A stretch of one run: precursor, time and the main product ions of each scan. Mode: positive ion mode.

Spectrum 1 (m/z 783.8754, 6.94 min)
**up to 5%** 745.5056, 739.5063, 765.8660, 780.2006, 744.8455, 779.8654, 780.7783, 751.2521, 759.5314, 765.7720
**5 to 25%** 739.7485, 765.5187, 750.7556, 739.9921, 780.5240, 751.0077, 763.8557, 740.2437, 765.0181, 780.0313, 750.5053, 765.2658, 780.2757
**over 25%** 783.8741, 764.1937, 764.5273, 764.8640, 765.1947

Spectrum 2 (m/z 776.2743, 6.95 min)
**5 to 25%** 772.7758, 744.8471, 773.0176, 774.5258, 740.2491, 772.5275, 754.5100, 184.8622, 773.2688, 739.7407, 740.4927, 740.0014, 761.7639, 746.1760, 746.5186, 728.9868, 754.2603, 728.7390, 774.1937, 762.0015, 713.9730, 773.8663, 736.2379
**over 25%** 776.2725, 745.5125, 745.1795, 745.8470, 773.5192

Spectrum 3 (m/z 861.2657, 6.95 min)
**5 to 25%** 857.2603, 842.5839, 857.5948, 812.7972, 813.0460, 745.1794, 823.8018, 744.8406, 859.5793, 857.9218, 812.5463, 813.2993, 823.5531, 824.0520, 764.8654, 858.2818, 764.5258, 824.3073, 776.5367, 783.5401, 842.9158, 776.7697, 824.5626, 822.2339
**over 25%** 861.2673, 841.9177, 842.2526, 841.5825

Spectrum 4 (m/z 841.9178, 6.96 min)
**up to 5%** 822.2374, 801.7872, 802.2936, 797.7856, 838.0676, 798.2864, 824.3077, 823.5524, 798.5433, 779.2017, 802.0428, 824.0612, 839.3028, 839.0693, 838.8252, 764.8523, 745.1747
**5 to 25%** 783.8777, 783.5381, 838.5662, 822.5729, 838.3134, 784.2090, 764.5244, 822.9030, 823.8037, 764.1943
**over 25%** 841.9187

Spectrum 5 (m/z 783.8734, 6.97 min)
**up to 5%** 751.2531, 779.8672, 745.1769, 740.4912, 750.5012, 765.7612, 763.5215, 781.5074, 763.8593, 751.5093, 745.5265
**5 to 25%** 765.1936, 739.5036, 739.7424, 765.5231, 765.2661, 740.0006, 780.2028, 765.0135, 751.0026, 780.5319, 750.7606, 780.2810, 740.2526
**over 25%** 783.8738, 764.1908, 764.5272, 764.8605

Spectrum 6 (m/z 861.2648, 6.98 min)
**5 to 25%** 842.5831, 813.0461, 824.0620, 842.9181, 812.8035, 812.5471, 823.5546, 824.2995, 744.8413, 823.7906, 764.5314, 857.9316, 859.5768, 745.1779, 813.2920, 813.5474, 849.3251, 857.2482, 858.2620, 798.8800, 858.5742, 816.5542, 764.8574
**over 25%** 861.2659, 841.9195, 841.5842, 842.2525, 857.5913

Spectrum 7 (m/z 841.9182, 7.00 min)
**up to 5%** 764.1927, 801.7891, 802.0452, 822.9059, 798.5349, 839.0679, 802.2928, 764.8622, 798.0432, 801.5399, 779.5350, 798.2940, 778.8661, 838.0651, 797.7934, 779.2017, 839.3165
**5 to 25%** 783.8766, 783.5399, 784.2109, 838.3193, 822.2384, 822.5709, 784.5435, 838.8098, 764.5266, 838.5663
**over 25%** 841.9174

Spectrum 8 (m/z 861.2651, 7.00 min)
**5 to 25%** 857.5921, 813.0495, 812.7963, 823.8112, 824.3035, 764.5221, 857.9265, 745.1771, 842.9221, 823.5549, 824.0509, 842.5874, 857.2587, 813.3009, 859.5862, 745.5091, 764.1982, 764.8594, 783.8868, 801.7800, 765.1991, 776.5173, 744.8498, 816.5494
**over 25%** 861.2667, 841.9197, 841.5839, 842.2493

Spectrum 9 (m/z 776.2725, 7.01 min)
**5 to 25%** 773.8633, 773.5167, 739.7518, 744.8436, 773.0249, 740.2464, 740.0026, 774.5291, 729.2385, 772.7803, 690.4721, 772.5170, 739.4958, 754.5013, 740.5044, 754.2635, 773.2648, 774.1866, 732.7421, 732.2485, 346.7741, 754.0071, 746.1776, 728.7409
**over 25%** 776.2711, 745.1827, 745.5174, 745.8502

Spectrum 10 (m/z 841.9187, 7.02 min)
**up to 5%** 801.7863, 764.1921, 822.9075, 802.0386, 822.5675, 823.8052, 797.7870, 779.2078, 784.5480, 823.2361, 802.2928, 797.5403, 839.0701, 778.8754, 823.5665, 779.5393, 783.2019, 798.2924, 798.0405
**5 to 25%** 783.8732, 784.2083, 783.5386, 822.2348, 838.5645, 838.3122, 764.5301, 838.8173
**over 25%** 841.9194

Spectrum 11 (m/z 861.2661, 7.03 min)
**5 to 25%** 842.5822, 857.5909, 857.2509, 764.5276, 823.8111, 823.5609, 859.5809, 812.7925, 783.8693, 813.2921, 813.5515, 857.9224, 813.0421, 824.3021, 813.8076, 842.9156, 764.8687, 827.3085, 776.7717, 764.1989, 849.0703, 812.5426, 858.2488, 798.8964
**over 25%** 861.2653, 841.9172, 841.5816, 842.2553

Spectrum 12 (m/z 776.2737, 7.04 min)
**5 to 25%** 739.7467, 773.5267, 772.5307, 773.8646, 774.1896, 744.8515, 773.2700, 774.5312, 740.2483, 773.0220, 728.7380, 773.9916, 739.4927, 739.9901, 729.2473, 729.4850, 772.7650, 746.1841, 754.2462, 773.7504, 714.2324, 740.5056, 728.9929, 754.0026
**over 25%** 776.2705, 745.1789, 745.5117, 745.8480

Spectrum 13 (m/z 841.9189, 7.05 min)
**up to 5%** 784.5453, 838.8156, 822.9016, 764.1977, 802.0403, 839.0597, 798.5400, 778.8671, 801.5369, 764.8585, 823.2391, 823.5610, 798.0403, 776.5329, 802.2911, 776.2701, 779.8683, 798.2887, 779.1978
**5 to 25%** 783.8751, 783.5388, 784.2093, 838.5663, 838.3168, 764.5271, 822.5709, 801.7878
**over 25%** 841.9183

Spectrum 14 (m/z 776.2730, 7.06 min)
**5 to 25%** 745.5124, 739.7446, 739.9966, 774.1936, 745.8488, 773.0156, 740.2451, 774.5275, 744.8489, 739.4919, 773.5234, 773.8587, 772.7742, 740.4941, 765.5110, 728.9882, 772.5235, 732.5110, 186.9730, 715.1616, 746.1941, 762.0110, 690.9681, 729.4889, 690.4671, 99.0413
**over 25%** 776.2725, 745.1784

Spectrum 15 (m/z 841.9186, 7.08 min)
**up to 5%** 784.5433, 801.7928, 779.5428, 798.0410, 801.5481, 822.5673, 822.9075, 823.8083, 802.0398, 822.2302, 778.8757, 798.5455, 797.7930, 798.2861, 839.0638, 779.2013, 784.8775, 838.0626
**5 to 25%** 783.8725, 783.5429, 838.5628, 784.2097, 764.1933, 838.3173, 764.5244, 838.8145, 764.8598
**over 25%** 841.9173

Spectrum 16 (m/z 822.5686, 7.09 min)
**up to 5%** 787.0295, 763.8569, 763.5198, 787.5319, 777.0256, 765.0129, 801.7906, 765.8654
**5 to 25%** 765.5288, 776.2723, 776.5234, 776.0246, 776.7717, 787.2775
**over 25%** 764.5267, 764.1926, 764.8620, 822.5699, 765.1946

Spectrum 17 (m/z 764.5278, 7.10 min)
**up to 5%** 745.1783, 744.8448, 761.7640, 762.0143, 745.5122, 685.4354, 761.5143, 750.7551, 438.2863, 467.3055, 583.3898, 762.5075, 761.2673, 745.8495, 751.0134, 117.0561, 409.2613, 496.3275, 762.2591, 554.3650, 686.4409, 728.5059, 525.3507, 184.8638, 670.4537, 762.7578, 380.2328
**over 25%** 764.5272

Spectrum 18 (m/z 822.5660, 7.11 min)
**up to 5%** 802.0386, 763.5177, 798.5519, 779.2001, 787.2793, 763.8607, 685.4406, 777.2782, 777.0270, 787.5233, 772.1892, 744.8506
**5 to 25%** 776.5270, 776.0197, 765.5322, 776.2725, 776.7719, 801.7881, 765.8612
**over 25%** 764.5280, 764.1912, 764.8611, 822.5704, 765.1984

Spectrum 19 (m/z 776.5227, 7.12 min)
**5 to 25%** 773.8619, 739.4979, 773.5253, 739.7443, 732.2385, 774.5294, 745.1785, 774.1978, 765.2603, 728.9865, 745.8456, 728.7448, 754.5001, 740.0005, 772.5262, 743.5052, 732.4877, 773.2611, 765.7634, 215.1209, 773.0299, 184.8644, 740.2548, 746.1829, 762.0177, 757.5269
**over 25%** 776.5225, 745.5153

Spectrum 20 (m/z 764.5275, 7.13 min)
**up to 5%** 745.1802, 744.8472, 761.5131, 685.4352, 745.5131, 762.0096, 761.7608, 762.2586, 686.4415, 438.2839, 117.0549, 762.5123, 525.3441, 761.2603, 519.2595, 728.9945, 761.0139, 409.2577, 184.8625, 750.7520, 583.8906, 717.9822, 496.3253, 380.2385, 409.7616, 505.3329, 745.8499
**over 25%** 764.5275

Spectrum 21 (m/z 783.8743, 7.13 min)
**up to 5%** 740.2469, 765.0131, 765.7726, 780.5347, 780.0276, 740.4973, 780.2075, 782.1979, 750.7556, 766.0115, 780.2773, 763.8575, 781.1843, 743.0073, 763.5128, 700.4755, 779.8688, 184.8646
**5 to 25%** 765.1946, 765.5234, 739.7421, 740.0024, 765.2654, 739.4976
**over 25%** 783.8749, 764.5274, 764.1930, 764.8625

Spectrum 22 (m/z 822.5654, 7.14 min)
**up to 5%** 763.8596, 765.8615, 779.5278, 802.0474
**5 to 25%** 765.5273, 776.2713, 776.5225, 777.0258, 776.7701, 776.0223
**over 25%** 764.5277, 764.1943, 764.8605, 765.1968, 822.5706

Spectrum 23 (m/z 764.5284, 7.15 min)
**up to 5%** 744.8451, 745.1830, 761.5168, 685.4386, 750.7551, 761.7625, 438.2813, 762.0172, 762.2577, 467.3031, 686.4383, 525.3461, 409.2573, 745.5071, 117.0573, 700.4724, 496.3271, 761.2711, 438.7824, 762.5087, 751.0035, 583.3855, 447.2857, 157.0735, 496.8297, 761.0193, 380.2370
**over 25%** 764.5276

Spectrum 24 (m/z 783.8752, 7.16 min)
**up to 5%** 739.9991, 782.1986, 740.2528, 739.4992, 781.1918, 780.2746, 765.0161, 780.5262, 740.4937, 780.2054, 779.8797, 765.7768, 740.7486, 467.3027, 765.8668, 781.7571, 780.0322, 766.0179
**5 to 25%** 764.8604, 765.1995, 765.5255, 739.7455, 765.2606
**over 25%** 783.8754, 764.5279, 764.1915

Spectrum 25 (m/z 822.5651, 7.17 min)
**up to 5%** 763.5269, 802.0392, 765.8654, 790.7863
**5 to 25%** 765.5304, 776.5275, 776.2739, 776.7727, 776.0211
**over 25%** 764.5281, 764.1927, 764.8615, 765.1970, 822.5699

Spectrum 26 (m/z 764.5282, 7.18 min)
**up to 5%** 685.4363, 744.8461, 761.5144, 745.1804, 761.7661, 761.2665, 438.2785, 467.3005, 745.5174, 686.4399, 762.0202, 447.2902, 117.0564, 496.3248, 380.2361, 700.8157, 761.0083, 745.8477, 762.2536, 762.5093, 175.1051, 186.0978, 679.4645
**over 25%** 764.5281

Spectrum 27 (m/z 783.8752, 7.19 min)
**up to 5%** 765.7636, 740.2540, 780.2717, 765.0170, 780.5337, 766.0074, 780.0189, 780.2087, 743.2516, 743.4983, 779.8751, 780.7769, 754.5121, 700.4775, 765.8641, 467.3011
**5 to 25%** 765.1981, 765.5258, 739.7446, 739.9980, 765.2691, 781.1917, 739.4969, 782.1957
**over 25%** 783.8744, 764.5281, 764.1927, 764.8619

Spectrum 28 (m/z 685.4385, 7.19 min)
**up to 5%** 519.2593, 184.8608, 520.2581, 228.9633, 284.8034, 186.9716, 682.0830, 186.8637, 346.7776, 673.7115, 651.4376, 266.8759, 268.9817, 641.9401, 209.9215
**over 25%** 685.4380

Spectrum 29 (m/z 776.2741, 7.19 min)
**5 to 25%** 773.5248, 739.5032, 774.5240, 773.8595, 774.1972, 745.1758, 728.9909, 754.2648, 732.4933, 745.8448, 739.7523, 745.5116, 754.7581, 740.2478, 772.5246, 728.4952, 765.2636, 184.8627, 754.0143, 732.2462, 729.2469, 719.4924, 772.7650, 746.1825, 773.0197, 729.5063, 740.7525
**over 25%** 776.2719

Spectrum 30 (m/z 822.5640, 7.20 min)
**up to 5%** 765.8621, 798.5475, 780.0269, 801.7914, 798.2115
**5 to 25%** 822.5696, 765.5292, 776.0214, 776.7741, 776.5227, 776.2723, 802.0455
**over 25%** 764.5275, 764.1947, 764.8613, 765.1968

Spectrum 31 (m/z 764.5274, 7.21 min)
**up to 5%** 685.4365, 745.5148, 761.7675, 761.5120, 745.1776, 467.3031, 438.2798, 744.8428, 686.4359, 186.0979, 554.3713, 761.2635, 762.0090, 389.2413, 737.4999, 380.2338, 505.3305, 447.2909, 525.3469, 679.4647, 496.8239, 740.5019, 438.7795, 117.0553
**over 25%** 764.5273

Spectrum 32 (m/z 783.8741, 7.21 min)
**up to 5%** 765.0195, 780.5272, 765.2648, 739.4962, 765.7651, 780.2100, 740.2496, 780.2808, 743.2501, 765.8773, 743.0022, 766.0156, 467.3001, 743.5037, 740.5031, 780.7762, 781.5016, 763.8571
**5 to 25%** 765.1948, 781.1924, 765.5196, 739.7455, 782.1923, 739.9985
**over 25%** 783.8745, 764.5253, 764.1925, 764.8610

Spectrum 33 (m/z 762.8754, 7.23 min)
**over 25%** 685.4379, 700.4755, 761.2634, 700.1492, 739.7469, 745.1805, 739.9985, 761.0099, 759.5211, 438.2786, 117.0564, 438.7805, 554.3630, 700.8096, 744.8561, 409.2504, 186.0992, 718.2270, 467.3029, 389.2440, 759.8492, 743.7548, 467.8076, 186.9715, 583.3880, 743.0056, 737.5083, 717.4829

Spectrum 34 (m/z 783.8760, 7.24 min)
**up to 5%** 739.9991, 765.2653, 739.4981, 740.2535, 780.2659, 765.7634, 780.5300, 780.2009, 765.0105, 780.0233, 780.7758, 781.5046, 765.8715, 743.0023, 766.0222, 740.4997
**5 to 25%** 764.8624, 765.1961, 781.1917, 765.5229, 739.7488, 782.1929
**over 25%** 783.8765, 764.5289, 764.1930

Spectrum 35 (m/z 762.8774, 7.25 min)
**over 25%** 685.4384, 700.8162, 700.4811, 745.1803, 761.2714, 743.4998, 761.0167, 438.2848, 700.1415, 409.2614, 525.3489, 739.9986, 759.8497, 739.7535, 759.1846, 467.3047, 447.2869, 743.2524, 745.5107, 743.7487, 744.8439, 102.0907, 717.7307, 583.3923

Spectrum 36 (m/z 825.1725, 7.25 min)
**up to 5%** 776.7731, 783.5440, 779.7783, 823.0591, 776.5258, 780.0253
**5 to 25%** 822.9067, 765.5304, 822.2373, 823.5620, 823.2376, 823.3106, 776.2700, 765.8670, 783.8803, 784.2091
**over 25%** 764.5287, 764.1946, 764.8615, 765.1971, 822.5706

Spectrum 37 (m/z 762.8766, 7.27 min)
**over 25%** 761.2629, 700.4835, 685.4399, 496.3264, 761.0207, 743.4988, 759.5148, 554.3688, 467.3054, 739.7471, 389.2417, 438.2847, 380.7408, 700.1498, 743.2518, 612.4108, 380.2355, 718.2332, 740.2526, 583.3939, 175.1062, 409.2577, 186.0987, 679.4601, 717.7354, 117.0562, 699.4807, 728.4913

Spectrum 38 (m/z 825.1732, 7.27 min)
**up to 5%** 780.0243, 783.5428, 776.2693, 779.7797, 765.8653, 776.7726, 787.2834, 784.2136, 790.7825, 765.2645
**5 to 25%** 822.5699, 822.2380, 822.9061, 765.5305, 823.5684, 823.2429, 823.3104, 776.5257, 783.8772
**over 25%** 764.5287, 764.1948, 764.8633, 765.1967

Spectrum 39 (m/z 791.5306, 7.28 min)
**up to 5%** 745.1815, 751.2593, 766.2006, 750.4987, 763.8535, 777.0331, 771.8557, 743.2631, 743.0033, 754.7561, 788.8826, 745.5145
**5 to 25%** 765.8647, 776.2784, 776.5243, 791.5283, 788.0274, 750.7510, 754.5096, 788.5455, 751.0090, 788.2206, 776.7659
**over 25%** 764.5281, 764.8637, 764.1943, 765.1974, 765.5298

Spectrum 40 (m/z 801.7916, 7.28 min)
**5 to 25%** 798.0430, 745.1798, 745.5166, 764.5282, 754.5092, 784.5403, 764.1931, 744.8488, 798.2888, 779.5411, 765.0168, 765.5191, 765.2705, 754.2589, 765.7635, 798.7800, 779.2014, 799.0317
**over 25%** 798.5503, 801.7919, 783.8764, 783.5407, 798.8832, 798.2182, 799.2202, 784.2106, 799.5495, 778.8703

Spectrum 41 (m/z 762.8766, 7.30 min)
**over 25%** 761.2624, 685.4395, 759.5141, 700.1472, 700.8093, 761.0148, 117.0548, 728.4955, 700.4780, 467.3022, 739.5013, 389.2412, 740.2466, 743.2501, 739.7476, 175.1057, 496.3293, 438.2801, 525.8477, 745.1829, 743.7437, 728.7396, 380.2383, 701.1456, 447.2847, 743.5052, 740.0069, 409.2576

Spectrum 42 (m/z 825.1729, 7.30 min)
**up to 5%** 779.5289, 823.0527, 776.7732, 798.5476, 801.7908, 802.0444, 812.7921, 780.0233
**5 to 25%** 822.5707, 765.5299, 822.9059, 822.2354, 823.2386, 823.5633, 776.5241, 783.8742, 776.2743, 784.2135, 765.8698, 783.5365, 823.3088
**over 25%** 764.5274, 764.1923, 764.8616, 765.1970

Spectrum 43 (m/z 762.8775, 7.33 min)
**over 25%** 700.1477, 685.4363, 761.2654, 761.0178, 380.2363, 700.8152, 447.2847, 743.2515, 700.4780, 759.8565, 743.4969, 496.3271, 554.3680, 759.5228, 409.2625, 438.2825, 739.9980, 525.8505, 728.7539, 117.0561, 728.4988, 186.0978, 519.2533, 679.4585, 740.2533, 525.3537, 739.7452, 742.9996

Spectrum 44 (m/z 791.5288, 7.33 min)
**up to 5%** 776.7759, 787.5330, 754.2615, 754.5095, 754.0047, 788.2786, 788.8819, 743.2482, 789.5200
**5 to 25%** 765.8668, 776.2781, 791.5345, 787.7789, 788.5306, 776.5208, 776.0230, 788.0260, 750.7573, 788.2082
**over 25%** 764.5259, 764.8610, 765.1979, 764.1918, 765.5308

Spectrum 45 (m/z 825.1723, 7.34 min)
**up to 5%** 776.5236, 823.3052, 784.2081, 776.2712, 823.0490, 802.0378, 776.0202, 776.7781, 801.7902, 798.5503, 780.0285
**5 to 25%** 765.5283, 822.5698, 822.9023, 823.5602, 822.2304, 823.2367, 783.8763, 765.8632, 783.5361
**over 25%** 764.5276, 764.8621, 764.1938, 765.1954

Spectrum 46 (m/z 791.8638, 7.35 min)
**up to 5%** 788.2118, 754.0027, 755.0148, 789.2222, 771.8570, 788.2812, 789.0032, 788.0272
**5 to 25%** 765.5288, 765.8654, 776.0332, 776.5172, 776.2673, 788.5405, 754.2571, 754.5067, 776.7703, 788.8741
**over 25%** 764.5258, 764.8625, 764.1937, 765.1940

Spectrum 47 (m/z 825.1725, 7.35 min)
**up to 5%** 765.8682, 798.5446, 783.8755, 779.7748, 802.0436, 802.8833, 784.2117, 801.7838, 787.2838, 776.5214, 823.0567
**5 to 25%** 822.5668, 765.5300, 822.9066, 823.5643, 822.2332, 823.2388, 783.5394, 823.3093, 776.2741
**over 25%** 764.5281, 764.8625, 764.1934, 765.1961

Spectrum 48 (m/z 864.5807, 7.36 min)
**up to 5%** 827.5529, 827.3065, 824.0551, 816.5491, 816.3042
**5 to 25%** 862.2654, 783.8792, 862.5941, 842.9172, 764.5251, 823.5558, 764.1945, 860.5873, 843.2539, 784.2098, 803.2240, 783.5390, 764.8648, 823.3036, 801.7972
**over 25%** 861.2664, 861.6000, 841.9184, 860.9294, 842.2527, 861.9328, 841.5826, 842.5869

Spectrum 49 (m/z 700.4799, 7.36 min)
**up to 5%** 186.9718, 184.8635, 698.4640, 698.5075, 697.4450, 684.9673, 459.1999, 254.9672, 346.7749, 684.7042, 697.2162, 621.4127, 637.1815, 209.9210, 284.7950, 685.7134, 688.4661, 371.2301, 104.9563, 663.1972
**5 to 25%** 698.9779, 228.9654
**over 25%** 700.4796

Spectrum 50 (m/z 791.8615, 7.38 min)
**up to 5%** 776.5207, 788.8709, 789.2062, 755.0079, 789.5121, 788.2745, 743.5063, 779.7682, 755.2603, 754.7493, 771.8613, 763.5142, 776.7785
**5 to 25%** 765.8623, 788.5403, 754.5125, 776.2780, 788.2090, 743.2466, 754.0055, 754.2538
**over 25%** 764.5261, 764.1923, 764.8619, 765.1959, 765.5287

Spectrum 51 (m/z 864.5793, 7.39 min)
**up to 5%** 803.2147, 816.5477, 823.8035, 823.0566, 801.5406
**5 to 25%** 842.9235, 764.5261, 862.5960, 783.8724, 783.5394, 784.2088, 823.5615, 764.8630, 764.1852, 827.5577, 860.5902, 802.8848, 801.7889, 802.0393
**over 25%** 861.2661, 861.5984, 841.9166, 860.9291, 861.9323, 842.2532, 841.5835, 842.5867, 862.2670

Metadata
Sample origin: Paenibacillus
MS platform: impact HD
Preparation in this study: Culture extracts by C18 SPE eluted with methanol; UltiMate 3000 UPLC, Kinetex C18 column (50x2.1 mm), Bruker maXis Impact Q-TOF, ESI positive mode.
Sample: material: bacterial culture extract; time: 96 h; medium: BHI
Title: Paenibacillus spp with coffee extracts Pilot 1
